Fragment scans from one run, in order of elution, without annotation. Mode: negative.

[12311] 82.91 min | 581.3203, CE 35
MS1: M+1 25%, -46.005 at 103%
504.4233(100); 545.6422(17); 410.3940(9); 485.3021(7); 541.2023(7); 553.3384(7); 563.4109(6); 459.5057(5); 433.3831(5); 291.0994(4); 483.5137(4)

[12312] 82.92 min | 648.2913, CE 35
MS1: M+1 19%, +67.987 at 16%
564.2236(100); 629.9838(10); 271.0281(7); 504.3066(7); 610.5753(6); 552.2813(5); 604.8377(5)

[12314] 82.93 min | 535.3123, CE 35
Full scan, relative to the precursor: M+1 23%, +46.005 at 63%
489.2155(100); 253.1999(40); 300.3171(10); 517.1592(4)

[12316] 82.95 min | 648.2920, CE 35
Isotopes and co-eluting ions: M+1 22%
564.2621(100); 629.9156(11); 504.4839(7); 627.2022(6); 355.6755(4)

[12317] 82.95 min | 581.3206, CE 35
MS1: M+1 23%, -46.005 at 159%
504.4158(100); 564.2476(24); 485.2996(21); 331.2328(15); 431.0664(12); 487.5596(11); 507.9845(10); 563.1597(9); 437.6756(8); 537.2392(8); 562.4420(7); 550.1667(7); 279.2326(7); 535.6323(7); 419.3135(6); 519.4833(6); 205.0032(6); 328.1639(6); 293.0745(5); 444.7922(5)

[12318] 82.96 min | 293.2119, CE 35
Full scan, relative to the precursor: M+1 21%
275.3292(100); 223.1580(70); 171.0827(9); 249.2911(8); 265.2110(6)

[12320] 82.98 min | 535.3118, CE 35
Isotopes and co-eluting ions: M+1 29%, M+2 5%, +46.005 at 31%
489.2176(100); 253.2987(51)

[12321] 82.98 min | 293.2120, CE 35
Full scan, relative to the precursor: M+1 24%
275.2897(100); 223.2359(52); 171.0488(10); 235.2173(5)

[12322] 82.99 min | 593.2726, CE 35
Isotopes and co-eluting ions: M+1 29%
315.1779(100); 241.0208(56); 223.0604(39); 277.3358(39); 504.4112(36); 333.1862(15); 316.1216(11); 299.2372(6); 241.9941(6); 224.1149(5)

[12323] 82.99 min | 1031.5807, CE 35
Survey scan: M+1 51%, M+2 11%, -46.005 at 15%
687.5577(100); 719.7520(49); 789.5802(39); 928.0876(35); 607.3885(33); 723.5399(28); 969.4414(27); 960.1091(23); 833.8118(16)

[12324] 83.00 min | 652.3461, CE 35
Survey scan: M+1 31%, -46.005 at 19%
594.0791(100); 621.3835(69); 405.0974(54); 614.3957(49); 505.2052(47); 624.5005(45); 225.8067(45); 504.2904(42); 606.1030(39); 574.3185(38); 596.6441(36); 518.6108(34); 577.2206(31); 520.3788(28); 506.1608(27); 512.2316(22); 633.6147(22); 426.4213(21); 616.1805(19); 562.3934(18); 588.2719(18); 590.7169(17); 607.0440(16); 592.5425(14); 330.2944(14); 594.7830(11); 608.6370(10)

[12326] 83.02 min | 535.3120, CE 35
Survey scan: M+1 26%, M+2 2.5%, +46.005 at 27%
489.2119(100); 517.3636(6)

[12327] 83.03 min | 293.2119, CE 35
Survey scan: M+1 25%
275.2278(100); 223.2658(38); 171.0969(17); 235.2447(6); 249.2563(6); 183.1631(4)

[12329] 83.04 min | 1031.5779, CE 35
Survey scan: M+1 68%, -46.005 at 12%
910.2548(100); 505.2960(58); 1013.6440(43); 921.6014(40); 839.8275(13); 379.0868(12); 822.4745(11); 829.4629(11)

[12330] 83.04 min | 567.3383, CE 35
507.3853(100); 506.3746(37); 505.2643(23); 548.9391(4)

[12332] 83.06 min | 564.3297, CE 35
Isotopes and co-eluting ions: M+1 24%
504.3647(100)

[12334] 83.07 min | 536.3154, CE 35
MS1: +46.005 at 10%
490.3327(100); 489.5994(25); 254.2240(14); 253.2368(11); 518.6788(7); 500.2138(7); 410.1818(6); 448.1412(5); 433.8843(5)

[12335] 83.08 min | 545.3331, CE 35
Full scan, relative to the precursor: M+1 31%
221.1446(100); 499.1891(81); 481.0391(58); 295.2057(55); 498.3924(46); 277.1631(43); 517.2125(38); 441.1430(28); 527.8738(22); 499.9077(21); 335.2352(18); 363.3997(18); 341.2780(17); 425.3827(16); 475.0712(16); 268.7845(13); 275.2018(12); 455.0624(12); 446.1653(12); 350.9821(12); 471.5695(11); 337.0047(10); 469.1510(10); 353.3181(10); 500.9586(10); 489.4805(9); 357.1448(9); 379.4341(7); 160.9083(7); 511.0228(5)

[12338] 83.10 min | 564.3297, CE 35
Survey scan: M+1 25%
504.3676(100)

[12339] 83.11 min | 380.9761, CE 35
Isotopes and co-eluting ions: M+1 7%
118.9564(100); 168.9255(86); 363.2028(82); 231.0937(79); 361.1275(34); 380.9708(28); 181.0114(26); 339.1473(25); 237.0515(25); 336.3477(25); 307.0200(24); 345.3517(23); 295.3036(19); 335.1026(16); 301.2449(15); 311.2221(14); 297.3158(12); 321.1324(12); 334.2878(12); 362.3765(11); 207.1092(11); 196.8487(10); 318.3651(9); 347.2421(8); 261.2027(8); 280.9329(7); 279.0514(7); 139.0868(7); 373.9339(6); 187.9228(6); 249.1539(6); 331.1077(6); 294.1251(5); 192.9695(5)

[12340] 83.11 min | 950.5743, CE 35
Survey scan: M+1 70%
431.3448(100); 504.3216(8); 279.2256(6)

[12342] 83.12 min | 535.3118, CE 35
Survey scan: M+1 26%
490.3274(100); 518.6520(27); 489.7180(25); 254.2100(22); 521.6630(15); 492.3607(13); 462.5065(7); 498.2431(6); 440.4578(5); 519.5718(5); 516.4386(4); 282.8939(4)

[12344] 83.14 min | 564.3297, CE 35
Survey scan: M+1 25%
504.3406(100)

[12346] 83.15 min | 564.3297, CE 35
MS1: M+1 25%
505.3626(100); 504.3957(44)

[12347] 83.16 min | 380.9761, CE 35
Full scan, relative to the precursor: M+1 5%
118.9018(100); 231.0117(71); 169.0531(59); 363.3393(44); 321.1240(42); 295.2257(35); 337.1409(23); 339.4049(22); 181.1004(18); 190.8368(17); 249.2419(15); 307.1385(11); 293.3066(10); 233.1387(10); 361.1264(9); 341.1278(8); 169.8006(7); 335.1372(7); 246.9818(7); 346.2131(6); 181.9201(6); 151.0324(5); 319.2238(5); 360.1006(5); 258.2345(5); 353.2327(5); 261.2936(5); 207.0328(5); 164.0835(5); 241.0769(4)

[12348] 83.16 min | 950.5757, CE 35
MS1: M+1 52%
431.3961(100); 279.3308(6); 504.2131(6)

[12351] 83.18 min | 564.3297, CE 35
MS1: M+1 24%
505.3273(100); 504.3781(98)

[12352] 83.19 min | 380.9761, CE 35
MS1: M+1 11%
231.0247(100); 118.9419(98); 169.0113(77); 362.3620(36); 249.2015(28); 319.3605(21); 321.3632(20); 339.2315(19); 363.8371(18); 313.2936(14); 352.4090(13); 335.2227(10); 333.2673(10); 342.4149(9); 299.2778(8); 344.1058(7); 191.1904(6); 365.2861(6); 283.2953(5); 346.2551(5); 277.2990(5); 231.9835(5); 312.0704(5); 144.8596(4); 206.2207(4)

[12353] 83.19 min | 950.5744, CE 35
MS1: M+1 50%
431.4258(100); 504.4953(23); 932.5609(19); 906.4193(8); 898.6154(8); 923.7942(5)

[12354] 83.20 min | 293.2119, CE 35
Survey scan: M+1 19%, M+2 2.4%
276.3234(100); 275.3012(51); 171.0634(17); 236.2213(10); 172.1258(9); 235.1653(9); 183.0777(8); 185.1432(6); 223.2647(4); 249.2560(4)

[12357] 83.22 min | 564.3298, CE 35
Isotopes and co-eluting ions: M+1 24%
505.3806(100); 504.3687(41)

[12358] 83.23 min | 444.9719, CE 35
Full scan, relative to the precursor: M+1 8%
381.1036(100)

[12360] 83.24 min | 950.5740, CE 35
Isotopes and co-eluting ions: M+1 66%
432.3904(100); 431.4236(75); 776.0207(14); 363.3005(13); 472.5767(13); 365.6727(11); 883.3306(10); 907.7953(10); 627.7988(10); 932.9659(9); 459.2783(9); 620.4844(8); 905.6499(8); 491.7916(7); 484.1309(6); 933.6470(6); 773.2313(5)

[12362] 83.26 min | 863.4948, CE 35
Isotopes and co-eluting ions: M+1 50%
845.3489(100); 778.9371(75); 846.0368(47); 472.5778(42); 607.5253(39); 828.9329(37); 819.3722(35); 818.5766(30); 727.4753(27); 770.7411(27); 827.8447(27); 764.3763(19); 488.3524(18); 775.6266(18); 615.3541(17); 817.4898(17); 821.1797(16); 692.5576(16); 794.1703(14); 661.0889(12); 639.6333(12); 442.9467(12); 816.4155(11); 762.4831(10); 789.6934(9); 723.5521(6); 665.2269(4)

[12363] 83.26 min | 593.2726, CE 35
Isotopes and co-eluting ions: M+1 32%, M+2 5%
315.0975(100); 240.9955(37); 299.2350(31); 223.0889(24); 277.2983(19); 561.3068(8); 473.2661(7); 333.2093(5); 549.0311(4)

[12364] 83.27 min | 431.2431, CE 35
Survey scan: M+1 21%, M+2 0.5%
144.9454(100); 145.9623(61); 146.9467(5)

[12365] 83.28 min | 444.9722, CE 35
381.1051(100)

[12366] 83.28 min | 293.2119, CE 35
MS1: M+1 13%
276.2143(100); 275.2394(62); 171.1603(17); 185.0731(11); 183.1833(10); 172.0601(9); 236.2508(9); 235.2495(7); 249.2224(6); 211.1761(6); 265.2601(5)

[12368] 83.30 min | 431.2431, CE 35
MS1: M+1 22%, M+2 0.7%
144.9756(100); 145.9449(16); 285.2629(6)

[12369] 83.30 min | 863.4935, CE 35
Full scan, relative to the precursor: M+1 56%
817.2368(100); 845.2205(80); 842.7550(27); 845.8232(25); 801.7639(25); 775.2369(24); 559.1428(22); 817.9248(19); 791.9484(18); 397.7349(17); 701.7866(14); 827.5995(13); 421.9805(12); 302.8134(10); 742.1650(10); 787.8140(9); 813.5610(7); 626.4737(6); 399.3024(6); 515.5544(5); 691.4119(5); 779.1249(5); 699.4835(5)

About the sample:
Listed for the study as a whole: Petroselinum crispum, blank sample
Instrument: LTQ-FT (Thermo Fisher Scientific)
This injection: cultivar: Paramount; organism: Petroselinum crispum; treatment: cultivation shelf grown, 34S labeled; tissue: shoot
Study: LC-MS analysis of parsley
